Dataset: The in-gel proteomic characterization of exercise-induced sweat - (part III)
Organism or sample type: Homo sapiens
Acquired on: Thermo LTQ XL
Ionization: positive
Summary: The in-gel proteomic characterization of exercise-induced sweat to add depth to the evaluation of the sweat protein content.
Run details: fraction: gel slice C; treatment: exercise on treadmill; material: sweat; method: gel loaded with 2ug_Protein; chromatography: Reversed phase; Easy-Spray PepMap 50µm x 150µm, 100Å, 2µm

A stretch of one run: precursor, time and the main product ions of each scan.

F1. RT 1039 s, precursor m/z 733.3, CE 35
strong (>30%): 605.3 698.4 715.6 716.4
medium (5-30%): 516.2 587.3 588.3 681.4 689.5 697.5 699.4 714.7
weak (<5%): 488.2 603.5 617.3 619.3 673.4 680.3

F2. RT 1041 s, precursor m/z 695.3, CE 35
strong (>30%): 678.4
medium (5-30%): 218.1 250.1 261.1 278.1 329.2 347.2 349.1 418.2 460.4 461.2 478.1 486.2 532.2 549.2 581.4 660.3 677.6

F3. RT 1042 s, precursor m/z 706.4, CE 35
strong (>30%): 688.4 689.4
medium (5-30%): 258.2 275.2 301.1 319.0 388.3 414.1 432.2 475.3 542.3 560.3 578.4 591.3 615.4 670.4 671.4 687.6

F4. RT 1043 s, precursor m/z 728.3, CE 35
strong (>30%): 600.3
medium (5-30%): 582.4 583.3 684.3 710.4 711.4
weak (<5%): 426.3 454.2 472.4 683.2 709.5

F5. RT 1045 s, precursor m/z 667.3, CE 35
strong (>30%): 553.3 648.8
medium (5-30%): 569.3 602.5 637.2 647.9 649.5 657.6 658.6
weak (<5%): 436.3 539.4 568.2 601.4 606.4 607.3 627.1 631.3 650.4

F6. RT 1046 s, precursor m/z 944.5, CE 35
strong (>30%): 716.6
medium (5-30%): 699.5 716.0 865.7 926.0 926.7 927.7
weak (<5%): 416.3 597.2 642.3 808.2 830.0 862.7 899.6 908.4 909.6 921.8 932.3

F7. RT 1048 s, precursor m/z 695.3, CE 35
strong (>30%): 678.4
medium (5-30%): 218.1 250.1 261.1 278.0 329.2 332.1 347.2 349.2 418.3 460.3 461.2 478.2 532.3 549.2 581.3 660.4 677.6

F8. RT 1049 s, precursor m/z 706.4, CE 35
strong (>30%): 688.4 689.4
medium (5-30%): 232.1 258.2 275.2 301.1 319.1 388.3 414.1 432.2 475.4 542.3 560.2 578.4 591.3 615.4 671.4 687.6

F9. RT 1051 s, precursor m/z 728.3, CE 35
strong (>30%): 600.3
medium (5-30%): 582.3 583.3 710.5 711.4
weak (<5%): 426.3 683.2 684.3 709.5

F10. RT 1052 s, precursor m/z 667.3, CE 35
strong (>30%): 553.2 648.3
medium (5-30%): 436.3 569.4 602.4 607.5 622.4 649.2 650.3 657.9
weak (<5%): 539.3 603.5 605.2 606.4 621.0 623.3 631.4 655.1

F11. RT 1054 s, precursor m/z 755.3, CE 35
strong (>30%): 389.2 737.6 738.4
medium (5-30%): 488.2 598.4 720.3 721.3 736.6
weak (<5%): 599.4 626.4 627.4 638.3 641.3 654.3 693.2 694.2 695.3 719.6

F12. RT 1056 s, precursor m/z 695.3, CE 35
strong (>30%): 678.3
medium (5-30%): 218.1 250.0 261.1 278.0 329.2 347.2 349.2 418.2 460.3 461.2 478.1 486.2 532.3 549.3 567.3 581.4 660.4

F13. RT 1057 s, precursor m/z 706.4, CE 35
strong (>30%): 688.6 689.5
medium (5-30%): 232.0 257.2 258.3 275.1 301.1 319.2 388.3 414.1 432.0 449.2 475.5 542.2 560.3 578.4 671.3 687.5

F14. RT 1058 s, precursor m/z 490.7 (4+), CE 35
strong (>30%): 222.1 332.1 461.3 473.1 482.1 590.4 611.6 650.5 686.0 741.6 750.3 751.2
medium (5-30%): 402.0 472.1 477.6 572.5 605.5 815.1

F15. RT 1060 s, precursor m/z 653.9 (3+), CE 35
strong (>30%): 479.3 525.4 539.3 635.3 636.4 642.3 815.0 907.6 916.7
medium (5-30%): 590.3 594.3 623.5 624.4 641.6 750.5 808.4 843.6 898.6

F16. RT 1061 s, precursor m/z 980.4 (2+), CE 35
strong (>30%): 907.4 962.8
medium (5-30%): 843.6 865.8 889.7 898.5 908.1 916.6 922.9 926.2 935.1 953.7 961.5 962.1 963.6 1370.5 1499.7 1628.8

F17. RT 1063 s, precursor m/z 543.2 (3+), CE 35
strong (>30%): 481.5 721.7
medium (5-30%): 443.1 461.4 470.4 475.5 517.1 519.9 590.5 591.4 600.0 661.5 662.5 663.9 750.6 779.1 808.5 820.4

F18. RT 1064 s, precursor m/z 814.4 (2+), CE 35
strong (>30%): 664.1 721.6
medium (5-30%): 559.2 655.1 661.5 712.4 713.0 741.5 750.6 796.7 968.5 1069.6 1070.6 1167.5 1180.6 1198.6 1296.6 1481.6

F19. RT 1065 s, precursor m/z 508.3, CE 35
strong (>30%): 175.1 490.5 491.3
medium (5-30%): 205.0 226.1 305.1 326.2 334.2 344.2 456.3 472.4 473.3 474.3
weak (<5%): 269.2 287.2 304.2 361.2 489.6

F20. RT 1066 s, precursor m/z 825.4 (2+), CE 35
strong (>30%): 674.9 732.6 752.3 753.0 761.6 807.5
medium (5-30%): 602.0 659.4 660.0 666.1 668.5 723.4 724.0 743.3 808.1 1091.5 1189.5 1318.6

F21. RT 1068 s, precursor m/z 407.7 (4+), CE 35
strong (>30%): 481.5 519.9
medium (5-30%): 331.4 399.0 443.1 475.5 485.0 513.9 590.5
weak (<5%): 141.0 187.0 222.2 323.6 389.1 390.1 392.6 396.7 398.0

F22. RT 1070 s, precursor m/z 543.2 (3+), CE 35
strong (>30%): 481.4 721.7
medium (5-30%): 404.7 443.2 461.4 470.5 475.5 517.1 519.9 590.4 600.0 661.4 662.5 664.1 750.6 779.2 808.5 820.3

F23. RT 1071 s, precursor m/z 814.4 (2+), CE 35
strong (>30%): 664.1 712.7 721.6
medium (5-30%): 461.3 559.3 655.1 741.6 750.6 775.1 796.7 968.5 1069.6 1070.6 1167.5 1198.6 1199.7 1296.6 1481.6

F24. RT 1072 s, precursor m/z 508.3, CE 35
strong (>30%): 175.0 491.3
medium (5-30%): 205.0 226.1 305.2 326.2 334.3 344.3 456.2 472.3 473.3 474.3 489.7 490.5
weak (<5%): 269.0 287.2 304.3 412.3

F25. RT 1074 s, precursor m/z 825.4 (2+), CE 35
strong (>30%): 675.1 723.6 732.6 752.6 761.4 807.6
medium (5-30%): 659.6 666.1 668.3 743.3 743.9 762.1 780.3 806.6 816.5 1091.5 1189.5 1318.6

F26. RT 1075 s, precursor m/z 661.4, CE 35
strong (>30%): 332.2 443.3 461.3 515.4 533.4 541.3 642.3 643.4
medium (5-30%): 201.0 297.1 315.2 387.0 497.3 542.3 616.4 624.4 625.4 626.5

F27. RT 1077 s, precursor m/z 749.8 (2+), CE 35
strong (>30%): 536.2 665.4 732.2 736.3 823.4 952.4 1067.4 1138.6 1237.5
medium (5-30%): 262.2 361.0 547.3 658.3 676.3 731.3 834.3 945.3 963.4

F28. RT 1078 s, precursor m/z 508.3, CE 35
strong (>30%): 175.1 490.4 491.3
medium (5-30%): 205.0 305.2 326.2 334.4 344.2 456.3 472.3 473.3 474.3
weak (<5%): 226.1 269.1 287.1 412.2 448.3 455.2

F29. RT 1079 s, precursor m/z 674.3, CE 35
strong (>30%): 630.4
medium (5-30%): 459.3 612.4 656.4
weak (<5%): 613.4 614.4 638.4 655.7 657.5

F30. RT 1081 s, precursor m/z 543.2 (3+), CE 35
strong (>30%): 481.4 721.7
medium (5-30%): 429.3 443.2 461.4 470.5 475.7 519.8 525.4 590.5 599.8 661.4 662.4 664.2 750.6 779.2 808.5 820.4
